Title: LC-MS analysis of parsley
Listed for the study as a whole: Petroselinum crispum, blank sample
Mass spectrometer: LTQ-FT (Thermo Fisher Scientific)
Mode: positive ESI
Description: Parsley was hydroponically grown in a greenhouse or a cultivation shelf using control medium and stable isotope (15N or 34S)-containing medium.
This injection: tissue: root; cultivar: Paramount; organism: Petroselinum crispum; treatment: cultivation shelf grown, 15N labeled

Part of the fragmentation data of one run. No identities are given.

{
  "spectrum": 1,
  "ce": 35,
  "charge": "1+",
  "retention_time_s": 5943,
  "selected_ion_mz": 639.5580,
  "ms2": [[623.6884, 6], [622.5837, 50], [621.6039, 100], [620.9245, 5], [612.5408, 12], [611.5394, 24], [607.8234, 7], [605.4681, 5], [595.3949, 7], [594.6409, 43], [590.5630, 8], [582.4417, 9], [581.5832, 13], [579.6025, 5], [564.6556, 5], [563.6226, 5], [547.5087, 5], [407.9727, 15], [406.8511, 69], [390.4116, 22], [389.3726, 100], [388.3832, 5], [387.3725, 13], [371.4371, 25], [370.3456, 6], [369.3007, 16], [283.3262, 5], [282.3110, 31]]
}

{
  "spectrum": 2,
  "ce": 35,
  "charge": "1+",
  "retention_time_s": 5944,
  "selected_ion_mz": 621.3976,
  "ms2": [[603.6050, 76], [602.6744, 35], [590.0995, 11], [589.2681, 20], [585.4459, 14], [577.4439, 6], [575.7364, 8], [574.7479, 12], [571.3513, 8], [563.6790, 8], [561.5933, 19], [557.5723, 11], [549.6329, 8], [547.5065, 11], [539.2670, 8], [533.5488, 8], [532.5179, 6], [491.2980, 7], [431.3948, 6], [427.3840, 10], [411.3637, 100], [410.2524, 9], [389.3024, 9], [365.1503, 10], [363.1570, 15], [331.3472, 8], [299.0955, 8], [295.1104, 9]]
}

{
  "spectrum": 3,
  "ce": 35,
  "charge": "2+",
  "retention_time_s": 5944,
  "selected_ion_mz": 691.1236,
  "ms2": [[673.6916, 81], [672.5851, 100], [671.8218, 24], [660.7161, 14], [659.6702, 22], [654.7866, 18], [645.6188, 14], [644.7549, 18], [641.1568, 12], [632.4731, 21], [631.5871, 15], [630.7329, 35], [630.0794, 13], [616.7907, 10], [602.6486, 12], [590.7739, 12], [589.5196, 21], [587.4566, 11], [565.8615, 11], [525.8627, 11], [517.9048, 9], [515.4740, 10], [507.4844, 9], [483.4109, 9], [478.4618, 9], [453.5625, 10], [445.3244, 11], [429.2654, 11]]
}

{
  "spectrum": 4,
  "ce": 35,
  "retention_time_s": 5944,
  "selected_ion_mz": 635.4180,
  "ms2": [[617.6443, 100], [616.5312, 24], [607.5850, 5], [603.5628, 5], [599.0579, 7], [591.4597, 5], [590.6389, 6], [589.4503, 8], [577.7341, 7], [576.5197, 5], [575.5049, 13], [574.5261, 5], [543.5318, 4], [515.5841, 5], [513.5085, 5], [505.3865, 16], [504.4225, 6], [493.3328, 23], [479.5630, 7], [447.4815, 4]]
}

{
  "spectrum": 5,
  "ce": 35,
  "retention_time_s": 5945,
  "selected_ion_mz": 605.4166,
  "ms2": [[587.5594, 100], [586.6274, 58], [576.5291, 7], [569.6358, 12], [568.7360, 9], [561.5101, 8], [559.5244, 11], [547.4960, 12], [545.3489, 18], [543.6204, 9], [517.3904, 8], [501.4515, 15], [500.3490, 7], [485.1577, 6], [475.4236, 9], [463.5342, 7], [447.3553, 7], [413.3133, 7], [411.3992, 28], [409.3773, 6], [405.4119, 7], [389.4765, 6], [367.1657, 7], [355.4110, 6], [347.3380, 10], [345.3438, 6], [309.2445, 7], [227.0963, 8]]
}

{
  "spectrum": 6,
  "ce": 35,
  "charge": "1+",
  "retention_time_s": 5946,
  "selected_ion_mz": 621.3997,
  "ms2": [[604.4411, 8], [603.5201, 100], [602.5015, 50], [589.5640, 8], [585.4577, 16], [575.5135, 18], [567.2459, 8], [563.5226, 10], [561.4236, 28], [560.2438, 13], [557.4214, 16], [547.4103, 7], [544.0553, 10], [533.4028, 11], [532.4601, 8], [506.3738, 9], [491.5228, 7], [448.4793, 9], [427.3932, 21], [411.4887, 93], [410.7642, 22], [409.3138, 11], [404.8341, 8], [393.2790, 11], [389.4116, 9], [365.2903, 8], [357.4203, 9], [331.3035, 7]]
}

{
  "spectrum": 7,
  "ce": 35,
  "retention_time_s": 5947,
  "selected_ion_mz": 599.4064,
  "ms2": [[581.4418, 100], [580.5866, 52], [567.4610, 11], [564.1749, 10], [563.0807, 12], [555.4327, 22], [554.3300, 14], [553.2809, 41], [545.2925, 9], [541.4947, 19], [539.4727, 17], [535.3255, 15], [523.5947, 10], [517.4493, 14], [511.3983, 11], [507.5256, 12], [469.4150, 22], [459.4116, 9], [431.1562, 9], [417.4243, 9], [385.2299, 10], [371.2020, 13], [353.3229, 10], [351.3348, 13], [335.3676, 12], [311.2351, 11], [309.2842, 10], [223.0561, 10]]
}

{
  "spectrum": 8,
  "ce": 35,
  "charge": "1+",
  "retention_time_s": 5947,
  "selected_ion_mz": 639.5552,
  "ms2": [[623.4860, 7], [622.5812, 58], [621.6111, 100], [612.6864, 7], [611.6569, 23], [609.4192, 5], [608.6273, 5], [604.8542, 5], [594.7208, 32], [582.5485, 8], [581.4771, 20], [579.7708, 7], [573.2844, 6], [568.0354, 5], [563.6818, 7], [537.3012, 4], [443.4721, 5], [408.1368, 8], [406.9197, 79], [390.4164, 24], [389.2141, 96], [387.2013, 17], [372.3517, 6], [371.3207, 26], [369.2676, 13], [353.4386, 4], [345.3484, 5], [189.1544, 6]]
}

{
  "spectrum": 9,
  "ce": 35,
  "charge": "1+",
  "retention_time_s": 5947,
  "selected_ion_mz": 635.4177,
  "ms2": [[617.5454, 100], [616.6153, 31], [603.6332, 7], [599.1818, 9], [589.2932, 9], [588.4906, 4], [577.4822, 5], [576.6613, 5], [575.5798, 5], [561.4362, 4], [549.3874, 5], [505.4809, 38], [493.3811, 11], [479.4442, 7]]
}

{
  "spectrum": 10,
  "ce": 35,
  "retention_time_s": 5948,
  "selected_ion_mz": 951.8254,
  "ms2": [[936.0078, 100], [935.2161, 12], [933.7111, 14], [932.8149, 11], [919.8934, 6], [919.2897, 8], [891.5478, 6], [883.6407, 7], [849.6486, 5], [716.8554, 4], [701.4738, 9], [697.5530, 20], [685.3481, 6], [678.6767, 6], [648.8216, 6], [577.2715, 4], [569.9332, 5], [460.1636, 4], [431.1196, 8]]
}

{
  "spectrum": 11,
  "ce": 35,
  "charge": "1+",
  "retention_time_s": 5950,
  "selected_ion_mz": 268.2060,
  "ms2": [[252.1778, 6], [240.3036, 6], [238.1585, 6], [214.2543, 7], [212.1487, 4], [211.2425, 7], [210.0764, 15], [198.1311, 10], [197.1223, 36], [196.0460, 58], [184.1945, 15], [183.0815, 25], [182.0404, 100], [170.0631, 7], [169.0869, 5], [168.1015, 6], [156.0613, 5], [130.1158, 7]]
}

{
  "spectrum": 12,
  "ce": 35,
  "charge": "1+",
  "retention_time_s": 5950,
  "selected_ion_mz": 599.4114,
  "ms2": [[582.5569, 8], [581.5067, 100], [580.5594, 23], [566.6304, 10], [563.6486, 11], [562.9622, 7], [553.3528, 48], [541.4857, 14], [535.4406, 10], [527.4516, 6], [525.4218, 7], [517.5500, 8], [499.3251, 7], [498.3379, 7], [469.5210, 7], [459.4294, 10], [450.7811, 8], [431.3326, 12], [429.4001, 8], [417.4677, 11], [377.4267, 13], [371.2780, 9], [367.2867, 6], [365.3112, 9], [353.3739, 8], [315.0640, 7], [271.1232, 11], [249.1713, 7]]
}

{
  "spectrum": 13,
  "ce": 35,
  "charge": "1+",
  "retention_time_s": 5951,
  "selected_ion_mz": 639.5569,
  "ms2": [[623.4575, 5], [622.5585, 47], [621.5751, 100], [612.5163, 10], [611.6384, 19], [607.5701, 6], [603.6589, 5], [594.6880, 67], [582.5072, 6], [581.5314, 18], [563.4884, 8], [547.5792, 6], [429.7731, 7], [407.9042, 10], [406.9078, 59], [406.1963, 13], [405.3897, 7], [390.4058, 19], [389.3708, 92], [388.7184, 12], [387.2260, 13], [372.3664, 4], [371.3569, 23], [370.3312, 6], [369.3811, 13], [282.3286, 63], [219.0309, 4], [204.9893, 7]]
}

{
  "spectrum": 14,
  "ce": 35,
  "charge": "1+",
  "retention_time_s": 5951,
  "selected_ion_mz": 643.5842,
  "ms2": [[626.4868, 12], [625.5518, 100], [624.7543, 43], [615.4642, 15], [610.9357, 7], [607.5755, 22], [601.6270, 8], [598.5547, 11], [597.8234, 30], [596.7855, 40], [596.1014, 11], [588.6258, 6], [585.5836, 8], [583.3820, 7], [569.4236, 9], [556.4691, 6], [555.3649, 6], [544.5532, 9], [539.5288, 6], [529.2796, 7], [415.3053, 18], [391.7869, 11], [371.1201, 10], [367.1434, 9], [315.3258, 9], [289.1865, 7], [283.3200, 19], [282.2799, 25]]
}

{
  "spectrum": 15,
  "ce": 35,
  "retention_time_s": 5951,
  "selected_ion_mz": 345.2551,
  "ms2": [[327.2962, 30], [326.3547, 15], [317.2347, 15], [309.3552, 8], [303.1789, 20], [289.2680, 22], [285.2783, 10], [261.1893, 14], [247.2864, 18], [245.1189, 21], [231.2573, 8], [219.1878, 13], [217.0729, 9], [205.0921, 16], [203.0642, 13], [193.0923, 88], [192.1078, 14], [191.1455, 37], [190.1166, 9], [188.9673, 11], [179.1575, 20], [177.0832, 28], [175.0828, 14], [164.0570, 25], [163.1021, 28], [150.0424, 100], [149.0166, 52], [134.9897, 14]]
}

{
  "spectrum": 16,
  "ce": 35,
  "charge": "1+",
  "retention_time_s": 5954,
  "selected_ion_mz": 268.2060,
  "ms2": [[252.2799, 4], [240.2171, 6], [238.2576, 8], [214.2310, 8], [211.1136, 7], [210.1151, 12], [198.2047, 9], [197.1197, 32], [196.1457, 56], [184.1689, 16], [183.0845, 25], [182.0385, 100], [170.1466, 7], [168.0761, 7], [130.0037, 7]]
}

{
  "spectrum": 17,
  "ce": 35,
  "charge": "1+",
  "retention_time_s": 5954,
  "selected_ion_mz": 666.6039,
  "ms2": [[649.6363, 26], [648.6450, 100], [647.8108, 86], [639.6203, 8], [630.6258, 12], [621.7215, 20], [620.8994, 14], [619.4962, 8], [610.6429, 17], [587.4561, 8], [568.6230, 8], [566.3747, 15], [560.7447, 12], [555.4721, 8], [541.0373, 13], [537.4253, 7], [535.8226, 21], [535.1118, 20], [511.6226, 9], [499.4943, 8], [494.7354, 11], [482.3426, 14], [459.7908, 9], [452.0688, 10], [415.3130, 14], [413.4496, 30], [404.9302, 8], [351.3473, 8]]
}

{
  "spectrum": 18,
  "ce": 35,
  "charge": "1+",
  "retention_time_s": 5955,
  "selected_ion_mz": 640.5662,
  "ms2": [[622.6083, 19], [621.6494, 56], [612.6485, 4], [611.6304, 11], [603.4208, 5], [594.7144, 100], [582.5823, 4], [581.3892, 6], [407.9160, 6], [406.8765, 51], [390.2753, 12], [389.3192, 61], [388.6791, 8], [387.2446, 12], [372.3740, 4], [369.2496, 6], [247.2334, 10]]
}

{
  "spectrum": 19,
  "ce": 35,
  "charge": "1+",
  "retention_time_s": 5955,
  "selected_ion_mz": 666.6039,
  "ms2": [[650.9178, 6], [649.7221, 100], [648.9037, 38], [625.3568, 5], [623.3884, 11], [605.5010, 12], [579.5588, 5], [568.6502, 6], [539.6987, 15], [537.6075, 11], [536.3383, 9], [527.7105, 8], [503.5106, 4], [475.4747, 4], [439.3069, 4], [423.3691, 4], [417.0242, 8], [411.6537, 4], [389.3062, 9], [359.4339, 4], [325.6556, 4], [319.1763, 4], [293.3158, 8]]
}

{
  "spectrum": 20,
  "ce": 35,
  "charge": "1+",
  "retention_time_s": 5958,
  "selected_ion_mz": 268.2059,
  "ms2": [[252.2282, 5], [240.2319, 7], [238.1988, 7], [214.1952, 7], [211.1100, 8], [210.1103, 13], [198.1246, 11], [197.1160, 35], [196.0538, 58], [184.0929, 13], [183.0617, 22], [182.0118, 100], [170.0972, 6], [168.0953, 8], [130.0567, 7]]
}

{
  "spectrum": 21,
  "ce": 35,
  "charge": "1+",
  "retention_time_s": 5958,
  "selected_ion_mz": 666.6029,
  "ms2": [[649.7802, 18], [648.6995, 100], [647.6549, 69], [630.6170, 43], [620.4633, 25], [615.8461, 24], [611.6509, 20], [607.0403, 70], [605.6679, 22], [597.8577, 14], [593.1312, 17], [581.8326, 30], [580.3881, 27], [576.5767, 13], [574.7977, 15], [566.1490, 17], [541.7433, 13], [526.2106, 14], [517.6833, 16], [516.7678, 20], [496.4960, 24], [470.3853, 13], [462.3974, 28], [457.6888, 18], [412.8174, 47], [389.4600, 16], [319.2278, 18], [299.6844, 23]]
}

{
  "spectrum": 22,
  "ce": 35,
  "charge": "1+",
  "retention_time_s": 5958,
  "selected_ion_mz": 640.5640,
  "ms2": [[622.5912, 25], [621.5390, 49], [611.5898, 6], [594.7785, 100], [429.4667, 5], [408.0540, 6], [407.0587, 56], [406.4510, 8], [390.2954, 16], [389.2938, 87], [387.1533, 9], [371.2043, 8], [282.2633, 88], [265.3255, 6], [247.2754, 9]]
}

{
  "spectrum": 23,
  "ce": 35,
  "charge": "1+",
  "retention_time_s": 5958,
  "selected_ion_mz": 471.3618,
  "ms2": [[453.4349, 100], [443.4897, 43], [441.4759, 14], [427.4315, 14], [387.3786, 18], [373.4267, 58], [372.4455, 14], [359.3737, 32], [355.2379, 18], [345.2398, 41], [333.3558, 53], [332.2709, 21], [331.3292, 43], [319.3731, 21], [317.3358, 21], [305.1029, 12], [303.1721, 22], [289.2455, 13], [261.2845, 19], [257.2716, 23], [255.1793, 14], [247.1538, 26], [235.1359, 14], [233.1312, 23], [219.1216, 22], [217.2568, 16], [207.1998, 14], [193.1608, 12]]
}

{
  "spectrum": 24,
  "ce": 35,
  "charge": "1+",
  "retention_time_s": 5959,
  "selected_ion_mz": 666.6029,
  "ms2": [[650.7620, 8], [649.6866, 100], [648.7918, 52], [637.8041, 9], [623.9952, 18], [579.1938, 11], [569.6116, 12], [568.6735, 11], [567.6498, 14], [541.3387, 8], [527.4739, 20], [509.4163, 11], [507.4616, 8], [492.5951, 9], [477.7191, 8], [470.5040, 8], [464.7971, 7], [457.3972, 9], [456.7496, 16], [455.4445, 6], [445.5400, 11], [433.7302, 8], [431.1018, 9], [427.3835, 13], [421.3311, 8], [417.4164, 10], [267.0615, 9], [265.3164, 9]]
}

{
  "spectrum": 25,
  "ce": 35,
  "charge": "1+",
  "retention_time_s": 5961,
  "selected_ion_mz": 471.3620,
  "ms2": [[453.5291, 100], [443.4586, 45], [387.4244, 20], [373.4245, 53], [359.3377, 33], [355.3729, 21], [345.3337, 43], [333.3153, 70], [332.2344, 23], [331.2027, 54], [317.2585, 26], [307.3507, 16], [303.1362, 29], [289.2442, 14], [275.1928, 21], [261.2023, 16], [257.2674, 26], [247.1866, 17], [243.1884, 20], [235.1623, 18], [233.1364, 22], [231.1798, 23], [221.1800, 23], [219.1874, 21], [207.1631, 17], [205.0544, 22], [195.0567, 17], [181.1831, 18]]
}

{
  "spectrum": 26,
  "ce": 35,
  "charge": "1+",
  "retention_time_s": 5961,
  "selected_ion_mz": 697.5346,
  "ms2": [[679.6379, 100], [669.8061, 77], [667.6740, 26], [641.7780, 44], [612.5655, 19], [599.6177, 42], [598.5938, 28], [585.5541, 33], [583.4565, 19], [571.5857, 36], [569.4578, 20], [559.5506, 56], [558.4937, 38], [557.5246, 61], [543.4650, 20], [533.4321, 19], [531.6085, 20], [529.4880, 26], [527.4702, 19], [503.5904, 23], [501.5738, 19], [487.4784, 20], [473.4669, 25], [459.3906, 34], [445.4130, 17], [419.4302, 21], [417.4551, 17], [391.3024, 16]]
}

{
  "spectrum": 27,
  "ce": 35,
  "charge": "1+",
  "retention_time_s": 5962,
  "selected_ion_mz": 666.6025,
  "ms2": [[649.7473, 86], [642.3786, 25], [638.6636, 41], [625.6364, 59], [597.3055, 26], [583.6209, 50], [582.9672, 40], [581.6069, 48], [569.5523, 36], [568.6786, 55], [567.3796, 23], [555.7771, 100], [541.6165, 34], [537.2469, 22], [529.5311, 32], [528.6917, 22], [527.5413, 38], [523.3256, 39], [513.6003, 34], [492.6862, 24], [480.4913, 28], [457.4836, 30], [430.4001, 29], [429.3135, 40], [397.3246, 31], [345.2585, 23], [337.3541, 24], [233.1254, 23]]
}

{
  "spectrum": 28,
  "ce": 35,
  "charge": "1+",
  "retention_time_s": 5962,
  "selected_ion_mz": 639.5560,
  "ms2": [[621.6103, 100], [620.7383, 53], [611.4980, 31], [602.8603, 7], [593.1578, 4], [584.3318, 5], [581.6266, 7], [563.4789, 6], [539.6758, 7], [429.8909, 5], [407.0748, 26], [406.3779, 6], [405.0714, 6], [391.1772, 5], [389.2773, 51], [387.3049, 11], [373.2689, 6], [371.3929, 16], [369.4216, 10], [341.2227, 5], [249.2265, 6]]
}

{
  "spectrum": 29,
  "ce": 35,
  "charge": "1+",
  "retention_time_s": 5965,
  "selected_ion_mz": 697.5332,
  "ms2": [[679.7162, 100], [669.7339, 89], [669.1128, 19], [667.6923, 21], [641.5884, 64], [613.7184, 23], [599.6307, 49], [598.8561, 33], [597.9651, 20], [585.6161, 47], [584.6464, 21], [571.5503, 59], [559.4940, 63], [558.5584, 60], [557.4888, 82], [555.3826, 20], [545.4794, 21], [543.5754, 29], [541.6041, 18], [531.6512, 20], [529.6647, 26], [527.4067, 18], [501.6019, 18], [473.5457, 21], [459.4617, 37], [445.4378, 27], [419.4872, 17], [417.3960, 23]]
}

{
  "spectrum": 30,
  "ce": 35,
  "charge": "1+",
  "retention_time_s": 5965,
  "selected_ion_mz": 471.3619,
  "ms2": [[453.3874, 100], [443.4673, 52], [387.4528, 30], [373.4323, 61], [359.4113, 38], [345.3864, 42], [333.3653, 52], [332.2721, 15], [331.3156, 49], [317.2739, 20], [315.3791, 15], [307.3583, 14], [303.3138, 17], [291.2522, 14], [283.1318, 18], [275.1401, 17], [261.2705, 17], [257.2418, 29], [247.1443, 27], [233.1967, 28], [231.1382, 14], [229.2080, 16], [221.1783, 15], [219.1904, 26], [205.1489, 17], [195.1506, 14], [193.0844, 18], [165.0947, 13]]
}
